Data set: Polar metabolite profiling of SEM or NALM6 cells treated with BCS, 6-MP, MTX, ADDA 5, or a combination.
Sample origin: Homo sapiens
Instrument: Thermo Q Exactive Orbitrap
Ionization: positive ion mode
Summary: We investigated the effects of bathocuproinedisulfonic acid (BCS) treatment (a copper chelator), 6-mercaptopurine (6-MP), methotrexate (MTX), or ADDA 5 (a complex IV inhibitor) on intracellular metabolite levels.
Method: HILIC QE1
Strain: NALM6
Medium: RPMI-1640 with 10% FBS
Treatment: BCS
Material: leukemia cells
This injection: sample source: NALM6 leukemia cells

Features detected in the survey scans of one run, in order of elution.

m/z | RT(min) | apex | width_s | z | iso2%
217.082 | 5.02 | 3.7e5 | 55 | - | -
155.068 | 5.02 | 3.6e5 | 18 | - | -
461.358 | 5.02 | 2.8e5 | 74 | - | -
328.109 | 5.02 | 2.7e5 | 35 | - | -
146.060 | 5.02 | 2.0e5 | 18 | - | -
521.196 | 5.02 | 1.7e5 | 24 | - | -
338.156 | 5.02 | 1.5e5 | 34 | - | -
192.138 | 5.02 | 1.1e5 | 59 | - | -
237.087 | 5.02 | 1.0e5 | 18 | - | -
147.091 | 5.02 | 1.0e5 | 77 | - | -
304.299 | 5.02 | 1.0e5 | 26 | - | -
452.246 | 5.02 | 9.7e4 | 11 | - | -
157.071 | 5.02 | 9.6e4 | 11 | - | -
368.424 | 5.02 | 9.1e4 | 32 | - | -
290.268 | 5.02 | 8.4e4 | 42 | - | -
305.133 | 5.02 | 8.1e4 | 37 | - | -
333.128 | 5.02 | 7.7e4 | 27 | - | -
744.552 | 5.02 | 6.3e4 | 11 | - | -
172.067 | 5.05 | 5.6e5 | 22 | - | -
136.086 | 5.05 | 1.5e5 | 29 | - | -
140.044 | 5.05 | 1.3e5 | 18 | - | -
150.102 | 5.05 | 1.2e5 | 47 | - | -
312.126 | 5.05 | 9.5e4 | 11 | - | -
221.092 | 5.05 | 8.8e4 | 24 | - | -
107.065 | 5.05 | 8.7e4 | 14 | - | -
137.045 | 5.08 | 1.3e5 | 22 | - | -
101.071 | 5.13 | 6.7e5 | 45 | - | -
180.065 | 5.13 | 5.5e5 | 22 | - | -
166.053 | 5.13 | 4.9e5 | 21 | - | -
112.087 | 5.13 | 3.8e5 | 11 | - | -
221.113 | 5.13 | 2.8e5 | 26 | - | -
97.076 | 5.13 | 2.6e5 | 11 | - | -
131.081 | 5.13 | 2.5e5 | 30 | - | -
113.023 | 5.13 | 2.3e5 | 29 | - | -
87.091 | 5.13 | 2.1e5 | 13 | - | -
154.097 | 5.13 | 1.6e5 | 45 | - | -
103.086 | 5.13 | 1.4e5 | 26 | - | -
152.081 | 5.13 | 1.4e5 | 43 | - | -
145.097 | 5.13 | 1.3e5 | 16 | - | -
127.086 | 5.13 | 1.2e5 | 13 | - | -
165.077 | 5.13 | 1.1e5 | 48 | - | -
216.075 | 5.13 | 1.1e5 | 11 | - | -
230.102 | 5.13 | 1.1e5 | 30 | - | -
182.092 | 5.13 | 1.0e5 | 30 | - | -
148.087 | 5.13 | 8.8e4 | 26 | - | -
104.107 | 5.13 | 8.7e4 | 23 | - | -
305.141 | 5.13 | 8.2e4 | 24 | - | -
124.094 | 5.16 | 3.9e5 | 10 | - | -
838.911 | 5.16 | 1.5e5 | 48 | - | -
286.103 | 5.16 | 1.5e5 | 38 | - | -
202.082 | 5.16 | 1.0e5 | 11 | - | -
220.119 | 5.16 | 1.0e5 | 10 | - | -
462.361 | 5.16 | 9.0e4 | 29 | - | -
396.162 | 5.16 | 7.1e4 | 19 | - | -
246.097 | 5.18 | 1.1e5 | 64 | - | -
234.077 | 5.18 | 9.6e4 | 40 | - | -
237.196 | 5.21 | 4.5e5 | 58 | - | -
319.065 | 5.21 | 4.4e5 | 40 | - | -
438.220 | 5.21 | 3.4e5 | 74 | - | -
160.060 | 5.21 | 3.4e5 | 29 | - | -
444.379 | 5.21 | 2.7e5 | 75 | - | -
85.076 | 5.21 | 2.2e5 | 29 | - | -
428.384 | 5.21 | 1.6e5 | 153 | - | -
312.126 | 5.21 | 8.4e4 | 10 | - | -
237.163 | 5.21 | 7.9e4 | 18 | - | -
189.123 | 5.24 | 2.6e5 | 21 | - | -
273.107 | 5.24 | 1.5e5 | 42 | - | -
317.097 | 5.24 | 1.5e5 | 61 | - | -
412.389 | 5.24 | 1.3e5 | 58 | - | -
199.144 | 5.24 | 8.5e4 | 31 | - | -
150.026 | 5.24 | 8.2e4 | 55 | - | -
198.185 | 5.24 | 7.6e4 | 14 | - | -
420.318 | 5.24 | 6.6e4 | 18 | - | -
457.290 | 5.24 | 5.7e4 | 11 | - | -
203.138 | 5.29 | 1.7e5 | 22 | - | -
138.076 | 5.29 | 1.4e5 | 37 | - | -
266.087 | 5.29 | 1.1e5 | 11 | - | -
196.006 | 5.29 | 1.0e5 | 42 | - | -
213.159 | 5.29 | 9.2e4 | 58 | - | -
162.112 | 5.29 | 9.1e4 | 22 | - | -
152.070 | 5.29 | 8.0e4 | 30 | - | -
151.050 | 5.29 | 7.7e4 | 14 | - | -
341.047 | 5.32 | 1.7e5 | 32 | - | -
438.123 | 5.32 | 1.3e5 | 24 | - | -
158.117 | 5.32 | 1.3e5 | 42 | - | -
160.096 | 5.32 | 1.0e5 | 48 | - | -
168.076 | 5.32 | 9.9e4 | 14 | - | -
137.034 | 5.32 | 8.4e4 | 14 | - | -
305.097 | 5.32 | 6.5e4 | 31 | - | -
90.055 | 5.34 | 8.7e5 | 32 | - | -
124.093 | 5.34 | 7.7e5 | 58 | - | -
119.081 | 5.34 | 2.3e5 | 39 | - | -
97.039 | 5.34 | 1.2e5 | 19 | - | -
136.050 | 5.34 | 8.6e4 | 27 | - | -
343.147 | 5.34 | 6.6e4 | 18 | - | -
176.091 | 5.37 | 3.8e5 | 26 | - | -
124.096 | 5.37 | 2.8e5 | 18 | - | -
72.044 | 5.37 | 2.6e5 | 27 | - | -
147.080 | 5.37 | 7.5e4 | 16 | - | -
276.195 | 5.37 | 7.1e4 | 29 | - | -
91.724 | 5.37 | 5.6e4 | 11 | - | -
380.090 | 5.40 | 8.2e5 | 29 | 1 | -
189.087 | 5.40 | 3.2e5 | 24 | - | -
214.082 | 5.40 | 8.7e4 | 18 | - | -
158.081 | 5.40 | 7.1e4 | 11 | - | -
72.068 | 5.42 | 4.9e5 | 14 | - | -
154.080 | 5.42 | 9.5e4 | 32 | - | -
101.034 | 5.42 | 8.6e4 | 16 | - | -
84.055 | 5.42 | 7.5e4 | 31 | - | -
128.107 | 5.42 | 6.8e4 | 18 | - | -
143.081 | 5.45 | 5.2e5 | 45 | - | -
225.086 | 5.45 | 2.4e5 | 26 | - | -
129.102 | 5.45 | 1.5e5 | 26 | - | -
378.968 | 5.45 | 6.9e4 | 14 | - | -
103.058 | 5.48 | 3.9e5 | 34 | - | -
316.064 | 5.48 | 9.2e4 | 14 | - | -
100.039 | 5.48 | 8.9e4 | 13 | - | -
262.092 | 5.50 | 4.7e5 | 66 | - | -
124.125 | 5.50 | 2.8e5 | 21 | - | -
131.085 | 5.50 | 1.1e5 | 56 | - | -
275.073 | 5.50 | 7.6e4 | 19 | - | -
347.108 | 5.50 | 7.1e4 | 11 | - | -
233.065 | 5.50 | 6.8e4 | 18 | - | -
301.102 | 5.50 | 6.7e4 | 13 | - | -
198.185 | 5.50 | 6.7e4 | 13 | - | -
220.081 | 5.53 | 3.7e5 | 62 | - | -
205.191 | 5.53 | 1.6e5 | 37 | - | -
240.050 | 5.53 | 1.6e5 | 21 | - | -
143.045 | 5.53 | 1.1e5 | 18 | - | -
223.100 | 5.53 | 9.3e4 | 53 | - | -
151.050 | 5.53 | 5.9e4 | 19 | - | -
130.159 | 5.56 | 6.1e5 | 26 | 1 | -
332.061 | 5.56 | 5.1e5 | 8 | - | -
410.073 | 5.56 | 5.0e5 | 13 | - | -
165.087 | 5.56 | 4.9e5 | 8 | - | -
263.087 | 5.56 | 3.9e5 | 8 | - | -
388.048 | 5.56 | 3.7e5 | 11 | - | -
276.071 | 5.56 | 3.5e5 | 19 | - | -
192.050 | 5.56 | 3.4e5 | 21 | - | -
247.092 | 5.56 | 3.3e5 | 10 | - | -
294.081 | 5.56 | 3.3e5 | 18 | - | -
203.066 | 5.56 | 2.8e5 | 6 | - | -
383.092 | 5.56 | 2.5e5 | 14 | - | -
428.084 | 5.56 | 2.4e5 | 16 | - | -
215.066 | 5.56 | 2.4e5 | 19 | - | -
410.101 | 5.56 | 2.0e5 | 24 | - | -
321.092 | 5.56 | 1.8e5 | 18 | - | -
199.071 | 5.56 | 1.2e5 | 82 | - | -
274.103 | 5.56 | 1.2e5 | 22 | - | -
210.060 | 5.56 | 1.1e5 | 22 | - | -
322.076 | 5.56 | 1.1e5 | 13 | - | -
303.118 | 5.56 | 1.0e5 | 19 | - | -
148.096 | 5.56 | 9.1e4 | 31 | - | -
815.933 | 5.56 | 8.4e4 | 16 | - | -
433.039 | 5.56 | 7.6e4 | 8 | - | -
703.573 | 5.56 | 6.5e4 | 11 | - | -
359.371 | 5.56 | 6.4e4 | 13 | - | -
278.120 | 5.56 | 6.3e4 | 21 | - | -
194.044 | 5.58 | 9.3e4 | 14 | - | -
177.087 | 5.58 | 9.2e4 | 31 | - | -
124.064 | 5.58 | 8.0e4 | 30 | - | -
260.185 | 5.58 | 6.4e4 | 29 | - | -
276.107 | 5.61 | 2.0e5 | 16 | - | -
124.069 | 5.61 | 1.0e5 | 13 | - | -
160.133 | 5.64 | 4.7e5 | 24 | - | -
174.039 | 5.64 | 3.5e5 | 18 | - | -
295.053 | 5.64 | 2.5e5 | 42 | - | -
234.080 | 5.64 | 1.3e5 | 16 | - | -
134.117 | 5.64 | 1.2e5 | 22 | - | -
680.478 | 5.64 | 1.0e5 | 39 | - | -
185.164 | 5.64 | 8.5e4 | 21 | - | -
150.076 | 5.64 | 8.2e4 | 13 | - | -
306.081 | 5.64 | 8.0e4 | 19 | - | -
97.039 | 5.64 | 7.7e4 | 29 | - | -
746.567 | 5.64 | 7.2e4 | 14 | - | -
104.107 | 5.64 | 6.9e4 | 31 | - | -
502.242 | 5.64 | 6.0e4 | 26 | - | -
718.572 | 5.64 | 5.9e4 | 18 | - | -
312.126 | 5.64 | 5.8e4 | 19 | - | -
419.112 | 5.64 | 5.6e4 | 18 | - | -
349.087 | 5.66 | 5.4e5 | 6 | - | -
112.087 | 5.66 | 4.9e5 | 6 | - | -
217.045 | 5.66 | 4.8e5 | 16 | - | -
347.072 | 5.66 | 4.0e5 | 6 | - | -
256.056 | 5.66 | 2.6e5 | 18 | - | -
146.044 | 5.66 | 2.2e5 | 19 | - | -
618.059 | 5.66 | 2.2e5 | 5 | - | -
384.076 | 5.66 | 2.1e5 | 14 | - | -
348.055 | 5.66 | 1.9e5 | 14 | - | -
366.066 | 5.66 | 1.7e5 | 14 | - | -
218.065 | 5.66 | 1.7e5 | 19 | - | -
444.043 | 5.66 | 1.6e5 | 14 | - | -
169.097 | 5.66 | 1.5e5 | 32 | - | -
426.033 | 5.66 | 1.4e5 | 14 | - | -
139.086 | 5.66 | 1.4e5 | 74 | - | -
194.117 | 5.66 | 1.3e5 | 34 | - | -
148.087 | 5.66 | 1.2e5 | 19 | - | -
201.050 | 5.66 | 1.1e5 | 14 | - | -
409.076 | 5.66 | 1.0e5 | 13 | - | -
138.091 | 5.66 | 9.8e4 | 24 | - | -
